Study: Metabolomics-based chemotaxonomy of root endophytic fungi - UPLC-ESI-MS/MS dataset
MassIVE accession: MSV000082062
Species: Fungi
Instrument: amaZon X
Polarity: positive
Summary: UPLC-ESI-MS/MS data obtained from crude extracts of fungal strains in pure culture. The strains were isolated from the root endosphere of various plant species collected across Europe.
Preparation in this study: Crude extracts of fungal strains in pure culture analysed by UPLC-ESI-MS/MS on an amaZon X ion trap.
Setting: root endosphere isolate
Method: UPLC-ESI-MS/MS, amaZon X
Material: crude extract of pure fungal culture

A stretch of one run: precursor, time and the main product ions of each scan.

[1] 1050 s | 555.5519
217.0048:9
231.0219:9
244.1159:9
257.1468:7
283.0882:13
301.0858:9
305.1770:13
318.2092:7
327.1452:11
358.1781:9
361.2405:11
371.1659:40
372.2097:8
379.2474:9
386.2715:6
405.3811:8
420.2719:12
423.1811:27
450.1398:10
467.1926:16
468.2389:8
493.1378:18
511.2130:100
512.2127:41
537.2160:9
538.4587:15
539.5186:16
553.1781:9

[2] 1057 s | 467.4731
136.0529:15
195.9620:18
213.0290:16
239.0700:18
273.0172:14
283.0969:25
287.1096:14
311.0096:21
326.2355:22
329.3030:20
335.1468:20
339.1291:28
352.9283:14
355.0509:21
367.4280:16
379.2447:53
414.4592:22
420.5078:19
421.2194:16
423.1648:100
426.7234:18
440.2719:13
446.0221:28
449.2094:61
450.4463:19
450.8764:23
453.2136:25
465.1739:23

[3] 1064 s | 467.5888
198.9316:25
220.8970:17
239.1313:27
272.0530:20
290.9998:14
311.0276:24
317.0963:19
327.1166:17
335.1180:31
337.1634:21
339.0596:26
340.1470:15
351.3162:15
355.0459:77
361.0913:41
383.0844:14
391.7145:27
411.1470:22
413.3944:15
415.2430:14
422.2309:20
423.1698:100
424.1001:27
426.9069:24
432.1470:13
449.1349:41
451.0160:19
451.2206:23

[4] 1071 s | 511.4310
260.1782:17
283.1737:32
287.0681:15
305.3345:15
317.1025:25
335.0218:34
341.1292:23
361.0328:20
361.8405:24
363.1465:16
367.3981:14
371.1780:20
382.1810:15
423.2092:29
424.7406:26
449.2830:13
459.3983:15
466.7152:20
467.2209:100
478.4077:16
481.2877:19
484.3343:13
492.3344:24
493.3542:21
494.3254:21
495.3888:27
502.7725:16
509.0267:19

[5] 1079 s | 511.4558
215.0215:27
231.2095:29
271.0530:19
271.9146:19
337.0529:22
381.1943:38
406.1780:27
411.0600:22
423.1917:22
424.1494:19
433.1779:23
449.2064:41
459.5236:24
464.4281:51
465.1884:28
466.2408:20
467.2002:100
467.2903:19
468.3152:39
469.1180:22
471.1311:38
475.0120:36
476.2061:25
477.2102:19
483.2213:26
487.5227:18
491.3232:21
493.2728:51

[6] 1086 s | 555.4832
257.0853:12
317.1619:22
320.7405:14
362.1373:12
371.1680:18
379.1504:32
405.1198:28
421.1793:20
435.1154:13
449.2485:28
467.2549:22
468.2034:15
493.0923:43
493.3022:19
494.2413:36
494.8768:15
500.0218:30
500.9283:26
511.2078:100
512.2764:52
516.2094:27
526.6780:16
529.1494:17
530.5540:24
532.0895:12
532.7094:13
536.4631:16
546.3970:12

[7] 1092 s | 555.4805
205.1809:12
361.0994:11
372.1360:12
423.2513:21
428.5247:13
449.1277:17
458.1780:12
465.1873:12
467.1340:12
479.1810:14
493.1729:10
494.1373:13
495.4624:16
510.8542:12
511.1499:100
511.3271:22
512.2642:13
527.4282:14
535.3792:15
536.4819:12
537.1670:18
537.5237:15
538.3945:21
544.9470:11
545.9673:12
546.6345:15
549.0537:16
553.2952:28

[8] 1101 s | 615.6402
201.1289:5
259.2178:7
261.2274:6
293.3102:6
295.0848:7
315.2163:7
335.2477:12
337.2013:11
375.1684:6
407.2628:8
473.3537:9
491.2838:11
505.3185:8
506.3968:7
517.3807:9
523.4142:26
524.3776:9
531.4056:10
533.4252:5
541.4854:11
542.4912:9
559.3009:6
587.4464:5
592.1183:6
597.4335:100
598.3580:26
598.5301:9
599.4072:11

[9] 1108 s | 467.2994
255.2092:20
310.1467:23
317.1321:35
320.6780:23
328.2422:18
347.1156:19
357.2477:17
361.0797:15
369.9626:15
390.8659:13
391.7571:19
408.9594:18
411.8585:22
416.3376:20
419.6799:17
421.1782:16
421.4745:24
423.0835:100
425.0092:31
428.4955:14
439.2554:32
440.8657:15
442.4164:18
443.1973:16
449.3964:33
455.3969:26
458.4850:13
465.1193:26

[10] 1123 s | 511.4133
273.0217:44
297.3657:45
337.0543:92
354.9905:47
379.1369:77
405.2261:54
431.2318:83
435.0846:77
449.2328:56
467.1522:100
467.3252:89
476.7662:44
480.9603:62
482.9375:48
483.3996:50
485.1857:49
485.3727:70
490.0835:58
491.3264:66
491.7953:46
493.3608:61
493.7846:75
496.1336:72
496.4965:51
497.0210:54
503.0636:60
503.5009:47
504.9927:52

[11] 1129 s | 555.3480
229.9910:20
259.0056:16
361.8857:38
421.2677:16
423.2130:13
449.1898:29
450.7764:14
455.1498:17
456.1074:25
457.1828:32
467.1885:52
491.3544:13
493.2613:38
494.0506:14
494.8889:23
495.2515:18
495.9210:26
496.7162:25
500.5389:16
506.7535:20
511.2401:100
525.3970:19
529.6788:13
530.8035:20
531.4248:16
532.4985:13
539.5259:27
552.9939:13

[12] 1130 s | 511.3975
317.1757:20
361.1195:19
405.1468:24
421.0534:18
422.6502:19
423.1700:21
436.9810:32
455.3663:20
464.9954:30
467.2505:100
468.1685:22
469.0225:26
473.0740:18
475.7423:20
478.5844:31
482.9916:24
484.5872:20
486.5291:30
490.2935:20
490.9789:32
491.6904:36
492.0787:24
492.3273:30
493.9191:19
494.4167:23
495.5218:27
497.7751:20
506.3403:25

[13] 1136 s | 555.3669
198.9862:8
243.0529:9
340.0844:9
361.0876:14
361.8199:20
405.1641:12
435.3052:9
455.1247:15
455.3936:11
466.8036:15
467.2279:22
475.2996:9
486.9280:10
487.6780:11
492.0039:15
493.1963:30
496.0843:13
496.9593:9
510.9034:9
511.2101:100
512.2905:38
515.8347:14
524.3033:11
533.0530:10
534.2230:17
536.1788:16
536.9580:13
552.8567:9

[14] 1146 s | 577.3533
176.8667:13
177.0795:42
187.0535:14
215.1314:31
219.0302:24
220.8671:21
239.0894:14
251.0637:32
258.9839:19
265.2685:15
283.0571:23
295.0282:23
401.1732:20
445.0216:21
472.8968:15
480.7718:21
489.2031:100
506.0313:14
513.7720:13
521.5560:24
527.5219:25
533.2010:62
534.9906:22
553.1790:23
555.7094:13
557.5020:28
558.7747:16
559.2335:15

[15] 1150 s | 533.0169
177.1034:47
188.9931:26
195.1863:33
207.0534:15
214.9937:28
220.9846:25
239.1123:22
251.0848:11
283.0655:18
295.2189:24
339.0555:23
358.0844:13
383.1976:16
401.1851:11
427.2328:14
445.2516:64
486.1266:25
486.8904:13
489.1613:100
490.1578:14
490.5634:16
493.0238:11
502.4368:11
511.9312:13
513.7131:10
514.5729:12
515.1068:17
515.3176:13

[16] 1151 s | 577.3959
189.0361:38
196.0600:25
215.1087:38
221.0879:71
233.0173:44
248.1783:25
265.0277:34
283.0782:46
295.1303:49
339.1411:58
370.9594:29
383.2423:50
427.2756:27
445.1930:79
453.2092:32
471.1364:43
489.2008:60
491.1882:36
501.8029:25
512.0582:32
533.2352:100
534.1362:33
543.2405:28
549.4280:33
549.6827:31
557.7087:24
559.2079:53
572.0843:24

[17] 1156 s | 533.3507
177.1606:33
188.9861:46
194.9590:19
207.1355:20
215.0001:49
221.0879:34
239.1306:100
251.1064:37
252.1159:21
283.0689:57
295.2480:35
295.9972:21
303.1190:24
326.2405:20
327.1348:20
339.0913:36
383.1771:54
401.2997:38
427.2946:22
445.1270:69
446.1544:23
489.1962:40
498.3517:31
512.7159:53
514.5533:23
515.7773:30
519.8031:18
529.9434:33

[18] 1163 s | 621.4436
177.0221:89
212.9592:24
215.0428:100
239.1322:38
295.1558:30
296.7751:27
327.0835:22
339.1576:57
347.0845:25
383.2020:22
385.1781:23
401.1764:28
452.5229:36
471.1748:34
489.1913:33
515.1941:24
533.0794:73
533.2430:28
575.5848:25
577.2618:63
581.1780:30
581.9952:24
596.5519:24
600.8033:24
601.8035:23
603.3549:25
604.4202:27
613.7095:27
